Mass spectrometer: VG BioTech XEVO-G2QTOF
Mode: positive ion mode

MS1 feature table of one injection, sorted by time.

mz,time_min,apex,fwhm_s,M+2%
502.172,4.64,4.4e2,2,-
179.105,4.64,3.8e2,1,-
161.094,4.64,4.1e2,1,-
355.117,4.65,4.6e2,1,-
161.097,4.65,4.6e2,1,-
1223.312,4.65,3.4e2,1,-
593.187,4.65,5.4e2,2,-
559.144,4.65,4.1e2,1,-
191.140,4.65,3.0e2,1,-
558.165,4.65,3.3e2,2,-
127.043,4.65,3.0e2,2,-
179.109,4.66,2.9e2,1,-
171.994,4.66,3.5e2,1,-
154.990,4.66,4.0e2,4,-
369.127,4.66,3.9e2,1,-
1224.341,4.66,3.5e2,1,-
175.036,4.66,3.1e2,1,-
225.080,4.66,3.4e2,1,-
351.106,4.67,8.2e2,1,-
351.110,4.67,8.1e2,2,-
593.192,4.67,5.0e2,1,-
1202.398,4.67,4.9e2,2,-
631.139,4.67,4.1e2,1,-
182.986,4.67,4.9e2,3,-
593.173,4.67,3.9e2,1,-
558.174,4.68,4.6e2,3,-
647.113,4.68,4.5e2,3,-
647.139,4.68,3.5e2,2,-
592.189,4.68,7.5e2,2,-
578.181,4.68,4.3e2,3,-
467.090,4.68,7.5e2,2,-
148.076,4.68,6.7e2,1,-
631.146,4.68,5.2e2,2,-
593.181,4.68,3.9e2,2,-
1203.390,4.68,3.3e2,2,-
175.041,4.68,4.0e2,2,-
369.117,4.68,3.7e2,2,-
207.141,4.71,3.7e2,2,-
559.146,4.71,3.0e2,2,-
466.097,4.71,6.4e2,1,-
